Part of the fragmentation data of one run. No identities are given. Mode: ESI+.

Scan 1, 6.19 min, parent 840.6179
ion 184.0741: 11
ion 621.4846: 5
ion 655.5546: 12
ion 699.5331: 100
ion 745.4761: 4
ion 782.5674: 88
ion 790.5480: 4
ion 804.5514: 27

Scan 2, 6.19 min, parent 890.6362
ion 184.0736: 20
ion 613.5549: 3
ion 655.5575: 9
ion 699.5356: 100
ion 782.5686: 63
ion 832.5847: 94
ion 840.5549: 78
ion 890.6293: 26

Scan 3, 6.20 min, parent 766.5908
ion 359.2606: 3
ion 581.5386: 6
ion 623.5034: 30
ion 624.5062: 40
ion 625.5078: 100
ion 722.5208: 7
ion 764.0872: 2

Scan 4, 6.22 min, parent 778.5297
ion 184.0735: 89
ion 383.2599: 3
ion 385.2728: 21
ion 388.2606: 10
ion 623.5005: 100
ion 625.5118: 18
ion 626.5119: 5
ion 627.5087: 29
ion 631.5094: 8
ion 637.5121: 3
ion 720.5527: 64
ion 758.5691: 3
ion 768.5269: 45
ion 772.5247: 81

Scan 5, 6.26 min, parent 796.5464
ion 184.0738: 48
ion 338.3057: 4
ion 361.2744: 14
ion 784.5847: 100
ion 796.5582: 52

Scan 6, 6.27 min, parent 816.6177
ion 184.0742: 27
ion 629.5525: 2
ion 630.5533: 3
ion 631.5540: 14
ion 675.5260: 7
ion 758.5684: 100
ion 806.5688: 92

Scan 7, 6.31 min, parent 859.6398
ion 184.0740: 100
ion 185.0768: 11
ion 856.8590: 4

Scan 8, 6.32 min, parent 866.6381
ion 184.0739: 19
ion 681.5737: 3
ion 725.5496: 60
ion 808.5831: 100
ion 859.6019: 75

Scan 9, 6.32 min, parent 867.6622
ion 184.0740: 14
ion 681.5685: 3
ion 725.5497: 59
ion 726.5530: 100
ion 784.5830: 7
ion 808.5851: 73
ion 809.5877: 88
ion 859.6049: 9

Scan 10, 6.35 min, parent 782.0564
ion 184.0737: 36
ion 327.2918: 3
ion 579.5353: 100
ion 751.5494: 3

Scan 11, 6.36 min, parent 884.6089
ion 184.0740: 16
ion 605.5508: 26
ion 649.5206: 100
ion 699.5327: 3
ion 784.5857: 4
ion 790.5577: 36
ion 884.6169: 59

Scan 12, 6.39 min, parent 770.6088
ion 327.2899: 3
ion 579.5353: 91
ion 580.5377: 20
ion 581.5408: 100
ion 625.5175: 2
ion 626.5250: 3
ion 627.5264: 23
ion 629.5287: 7
ion 753.5543: 12
ion 768.5511: 11

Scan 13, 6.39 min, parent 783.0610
ion 184.0738: 17
ion 185.0774: 2
ion 579.5303: 28
ion 580.5352: 20
ion 581.5412: 100
ion 627.5248: 6
ion 629.5291: 6
ion 753.5562: 8
ion 768.5723: 2
ion 770.5654: 32

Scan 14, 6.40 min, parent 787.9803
ion 184.0736: 32
ion 185.0772: 6
ion 186.0779: 4
ion 579.5352: 13
ion 580.5384: 11
ion 581.5393: 59
ion 603.5344: 13
ion 647.5005: 16
ion 729.4784: 5
ion 745.4936: 4
ion 770.5145: 3
ion 770.5729: 17
ion 782.5662: 20
ion 783.5710: 100

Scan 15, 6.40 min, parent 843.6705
ion 184.0737: 16
ion 581.5424: 6
ion 603.5320: 4
ion 647.4988: 6
ion 656.5678: 5
ion 657.5703: 4
ion 658.5727: 19
ion 702.5481: 19
ion 745.4767: 3
ion 783.5719: 12
ion 784.5846: 8
ion 785.5868: 100
ion 787.5936: 15
ion 788.5242: 44

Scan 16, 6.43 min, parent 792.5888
ion 184.0741: 28
ion 607.5559: 3
ion 625.5193: 13
ion 651.5311: 21
ion 734.5675: 92
ion 766.5642: 5
ion 772.5836: 20
ion 792.5859: 100

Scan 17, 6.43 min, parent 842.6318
ion 184.0743: 29
ion 607.5558: 3
ion 625.5214: 2
ion 651.5309: 28
ion 655.5617: 6
ion 656.5653: 8
ion 657.5698: 49
ion 701.5511: 27
ion 734.5697: 100
ion 772.5840: 5
ion 784.5831: 7
ion 792.5895: 83

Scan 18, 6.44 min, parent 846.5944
ion 184.0735: 17
ion 651.5328: 11
ion 655.5663: 8
ion 656.5704: 12
ion 657.5697: 86
ion 701.5527: 42
ion 734.5682: 42
ion 772.5840: 2
ion 784.5788: 9
ion 792.5884: 36
ion 842.5728: 100
ion 846.5959: 62

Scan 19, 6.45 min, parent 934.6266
ion 184.0740: 19
ion 651.5316: 1
ion 656.5686: 1
ion 657.5739: 4
ion 677.5472: 1
ion 701.5538: 2
ion 734.5693: 4
ion 792.5905: 2
ion 806.5668: 11
ion 842.5758: 6
ion 846.6018: 9
ion 862.6303: 20
ion 934.6303: 100

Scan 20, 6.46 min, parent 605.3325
ion 117.0106: 41
ion 147.0163: 3
ion 347.1776: 13
ion 399.1284: 4
ion 403.2260: 2
ion 441.2788: 3
ion 575.3098: 100

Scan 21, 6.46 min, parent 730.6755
ion 184.0749: 4
ion 347.1795: 2
ion 575.3013: 36
ion 603.3907: 4
ion 605.3151: 100
ion 605.5513: 16

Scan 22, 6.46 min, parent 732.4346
ion 125.0011: 2
ion 184.0739: 100
ion 185.0767: 24
ion 575.3046: 4
ion 605.3134: 10
ion 714.5953: 6
ion 730.2739: 4

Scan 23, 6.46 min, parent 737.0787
ion 125.0009: 3
ion 184.0741: 100
ion 185.0773: 27
ion 186.0785: 12
ion 732.6089: 55

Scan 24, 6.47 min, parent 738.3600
ion 184.0738: 69
ion 185.0767: 28
ion 186.0783: 23
ion 187.0815: 5
ion 732.6071: 8
ion 736.5732: 100

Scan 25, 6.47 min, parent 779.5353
ion 266.2843: 10
ion 279.2685: 8
ion 354.2802: 2
ion 364.2617: 31
ion 385.2739: 100
ion 438.2956: 2
ion 580.5352: 9
ion 607.5067: 13
ion 637.5196: 3
ion 638.5192: 46
ion 730.5196: 3
ion 748.5245: 18
ion 779.5399: 47

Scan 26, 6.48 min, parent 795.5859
ion 184.0729: 3
ion 579.5327: 100
ion 605.5491: 8
ion 606.5519: 4
ion 638.5184: 6
ion 653.5386: 4
ion 735.5736: 2
ion 736.5745: 14
ion 737.5763: 3
ion 778.5557: 19
ion 779.5369: 4
ion 795.5853: 15

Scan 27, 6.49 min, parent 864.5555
ion 579.5320: 19
ion 631.5575: 6
ion 675.5313: 100
ion 679.5587: 24
ion 778.5482: 3
ion 795.5839: 3
ion 816.5491: 88

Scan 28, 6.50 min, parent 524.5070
ion 236.2392: 52
ion 238.2486: 11
ion 250.2510: 37
ion 264.2709: 6
ion 268.2598: 2
ion 488.4848: 9
ion 506.4903: 100
ion 524.5018: 8

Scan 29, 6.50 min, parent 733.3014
ion 184.0743: 100
ion 185.0769: 22
ion 186.0788: 10
ion 236.2378: 6
ion 250.2527: 5
ion 506.4916: 13
ion 563.5030: 6
ion 704.5566: 43

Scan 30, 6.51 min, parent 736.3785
ion 86.0983: 2
ion 125.0004: 6
ion 184.0735: 100
ion 185.0760: 48
ion 186.0777: 28
ion 497.3407: 2
ion 498.3464: 2
ion 704.5575: 3
ion 733.6107: 13
ion 734.2286: 9

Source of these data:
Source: Mus musculus
Time: 1 year old
Material: retinal tissue
Genotype: ABCA1/ABCG1 double knockout, macrophage specific (LysM Cre)
Sex: female
Method: QTOF positive mode
Title: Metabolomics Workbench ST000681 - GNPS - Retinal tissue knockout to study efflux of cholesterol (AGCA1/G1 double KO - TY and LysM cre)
